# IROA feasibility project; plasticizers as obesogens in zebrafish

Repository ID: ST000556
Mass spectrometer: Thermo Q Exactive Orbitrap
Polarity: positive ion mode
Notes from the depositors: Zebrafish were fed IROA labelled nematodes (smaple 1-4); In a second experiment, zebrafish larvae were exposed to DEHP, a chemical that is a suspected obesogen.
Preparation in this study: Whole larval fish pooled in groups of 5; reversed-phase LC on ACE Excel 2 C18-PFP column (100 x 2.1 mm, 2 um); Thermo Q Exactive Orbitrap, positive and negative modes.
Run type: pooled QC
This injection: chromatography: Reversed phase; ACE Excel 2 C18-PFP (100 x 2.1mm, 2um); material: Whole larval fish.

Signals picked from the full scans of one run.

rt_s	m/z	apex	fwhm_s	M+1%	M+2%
41	590.585	1.7e5	1	-	-
41	386.759	1.6e5	2	-	-
41	558.636	1.6e5	2	-	-
41	496.683	1.6e5	2	-	-
41	576.609	1.5e5	2	-	-
41	616.591	1.5e5	1	-	-
41	610.644	1.4e5	2	-	-
41	642.596	1.4e5	1	-	-
41	400.736	7.6e5	2	-	-
41	100.917	7.1e5	2	-	-
41	414.714	6.8e5	2	-	-
41	424.742	5.1e5	2	-	-
41	354.758	4.9e5	2	-	-
41	416.712	4.8e5	2	-	-
41	364.788	4.5e5	2	-	-
41	306.828	4.0e5	2	-	-
41	474.671	3.6e5	1	-	-
41	151.951	3.5e5	1	-	-
41	174.849	3.4e5	2	-	-
41	454.701	3.1e5	2	-	-
41	516.654	2.9e5	2	-	-
41	530.631	2.5e5	1	-	-
41	181.961	2.5e5	1	-	-
41	344.775	2.2e5	2	-	-
41	532.628	2.2e5	1	-	-
41	180.883	2.2e5	2	-	-
41	518.652	2.1e5	1	-	-
41	574.615	2.0e5	2	-	-
41	598.616	2.0e5	1	-	-
41	476.668	1.7e5	1	-	-
41	418.708	1.6e5	2	-	-
41	470.722	1.5e5	2	-	-
41	534.624	1.4e5	1	-	-
41	588.588	1.4e5	1	-	-
41	632.572	1.4e5	1	-	-
41	512.661	1.4e5	2	-	-
41	614.593	1.3e5	1	-	-
41	172.851	1.4e6	2	-	-
41	298.798	1.0e6	2	-	-
41	296.799	8.5e5	2	-	-
41	230.810	8.2e5	2	-	-
41	356.755	7.5e5	2	-	-
41	228.812	7.1e5	2	-	-
41	366.785	4.9e5	2	-	-
41	242.836	4.8e5	2	-	-
41	135.977	4.4e5	2	-	-
41	472.671	4.1e5	1	-	-
41	412.715	4.1e5	2	-	-
41	358.751	3.7e5	2	-	-
41	422.745	3.4e5	2	-	-
41	308.826	3.2e5	2	-	-
41	158.874	3.1e5	2	-	-
41	284.000	3.0e5	1	-	-
41	246.784	3.0e5	2	-	-
41	166.906	2.9e5	2	-	-
41	244.786	2.6e5	2	-	-
41	233.986	2.2e5	1	-	-
41	470.675	2.1e5	1	-	-
41	208.972	2.0e5	1	-	-
41	299.974	2.0e5	1	-	-
41	351.988	2.0e5	1	-	-
41	600.615	1.9e5	2	-	-
41	336.014	1.5e5	1	-	-
41	197.100	1.2e6	1	-	-
41	235.057	9.5e5	1	-	-
41	120.003	8.2e5	2	-	-
41	213.074	7.2e5	1	-	-
41	79.990	5.7e5	3	-	-
41	165.987	4.7e5	2	-	-
41	201.934	4.7e5	1	-	-
41	192.999	4.2e5	2	-	-
41	300.794	4.0e5	2	-	-
41	268.027	2.2e5	1	-	-
41	218.042	1.8e5	1	-	-
41	186.828	1.4e5	2	-	-
41	302.746	2.8e5	2	-	-
41	188.826	1.4e5	1	-	-
42	330.752	1.3e6	2	-	-
42	286.772	1.2e6	2	-	-
42	332.749	8.6e5	2	-	-
42	290.765	8.4e5	2	-	-
42	328.755	8.2e5	2	-	-
42	404.687	7.2e5	2	-	-
42	406.682	6.8e5	2	-	-
42	316.776	6.6e5	2	-	-
42	386.714	5.9e5	2	-	-
42	346.726	5.9e5	2	-	-
42	462.643	5.1e5	2	-	-
42	430.693	4.6e5	2	-	-
42	304.742	4.3e5	2	-	-
42	402.687	4.2e5	2	-	-
42	348.723	4.1e5	2	-	-
42	344.730	3.9e5	2	-	-
42	276.789	3.9e5	2	-	-
42	408.681	3.3e5	2	-	-
42	334.746	3.2e5	2	-	-
42	508.623	3.1e5	1	-	-
42	520.602	3.0e5	1	-	-
42	444.671	3.0e5	1	-	-
42	490.647	2.8e5	2	-	-
42	488.652	2.8e5	2	-	-
42	306.739	2.6e5	2	-	-
42	420.657	2.5e5	1	-	-
42	422.657	2.4e5	2	-	-
42	362.701	2.4e5	2	-	-
42	292.762	2.2e5	2	-	-
42	638.513	2.1e5	1	-	-
42	480.617	2.0e5	1	-	-
42	566.580	2.0e5	1	-	-
42	578.561	2.0e5	1	-	-
42	478.619	1.9e5	1	-	-
42	257.998	1.9e5	1	-	-
42	318.772	1.8e5	2	-	-
42	209.090	1.7e5	3	-	-
42	364.699	1.6e5	2	-	-
42	350.720	1.5e5	2	-	-
42	273.972	1.5e5	1	-	-
42	502.632	1.4e5	1	-	-
42	314.779	1.2e6	2	-	-
42	388.710	1.1e6	2	-	-
42	128.032	1.0e6	1	-	-
42	390.708	9.9e5	2	-	-
42	76.039	9.8e5	1	-	-
42	171.017	8.8e5	1	-	-
42	448.667	8.0e5	1	-	-
42	446.670	7.7e5	1	-	-
42	312.783	7.5e5	2	-	-
42	372.737	7.2e5	2	-	-
42	374.734	5.8e5	1	-	-
42	157.074	5.7e5	1	-	-
42	464.641	5.6e5	1	-	-
42	163.977	5.2e5	2	-	-
42	392.705	4.8e5	2	-	-
42	432.691	4.8e5	2	-	-
42	506.626	4.6e5	1	-	-
42	504.626	4.6e5	1	-	-
42	450.663	4.5e5	1	-	-
42	522.598	4.0e5	1	-	-
42	466.638	3.7e5	1	-	-
42	370.740	3.6e5	2	-	-
42	564.583	3.5e5	1	-	-
42	133.097	2.9e5	1	-	-
42	580.559	2.6e5	1	-	-
42	376.731	2.6e5	2	-	-
42	434.688	2.5e5	2	-	-
42	582.555	2.3e5	1	-	-
42	460.647	2.3e5	1	-	-
42	303.873	2.3e5	1	-	-
42	524.596	2.3e5	1	-	-
42	640.516	2.2e5	1	-	-
42	428.695	2.1e5	2	-	-
42	624.538	2.0e5	1	-	-
42	562.584	1.9e5	1	-	-
42	345.858	1.8e5	1	-	-
42	538.574	1.8e5	1	-	-
42	620.543	1.8e5	1	-	-
42	548.607	1.8e5	2	-	-
42	492.646	1.7e5	2	-	-
42	394.702	1.4e5	1	-	-
42	185.960	1.3e6	2	-	-
42	227.943	4.7e5	1	-	-
42	285.903	3.7e5	1	-	-
42	116.070	3.5e5	1	-	-
42	243.917	3.3e5	1	-	-
42	301.876	2.8e5	1	-	-
42	158.021	2.8e5	1	-	-
42	149.993	2.7e5	1	-	-
42	112.087	2.7e5	1	-	-
42	287.899	2.6e5	1	-	-
42	82.052	2.1e5	1	-	-
42	229.941	1.8e5	1	-	-
42	361.832	1.6e5	1	-	-
42	343.860	1.6e5	1	-	-
42	249.935	1.5e5	1	-	-
42	359.834	1.4e5	1	-	-
42	134.019	1.3e6	1	-	-
42	318.968	1.1e6	1	-	-
42	227.113	1.0e6	2	8	-
42	248.998	9.0e5	1	-	-
42	320.966	9.0e5	1	-	-
42	112.037	8.4e5	1	-	-
42	180.003	8.2e5	1	-	-
42	205.117	6.5e5	2	-	-
42	205.154	6.4e5	1	-	-
42	264.971	5.6e5	1	-	-
42	378.925	5.0e5	1	-	-
42	177.024	4.8e5	2	-	-
42	376.928	4.7e5	1	-	-
42	187.118	4.0e5	1	-	-
42	184.073	3.8e5	1	-	-
42	221.042	2.8e5	1	-	-
42	334.943	2.7e5	1	-	-
42	322.931	2.6e5	1	-	-
42	237.962	2.4e5	1	-	-
42	336.940	2.1e5	1	-	-
42	494.841	2.0e5	1	-	-
42	324.927	2.0e5	1	-	-
42	364.915	2.0e5	1	-	-
42	392.900	1.7e5	1	-	-
42	394.899	1.7e5	1	-	-
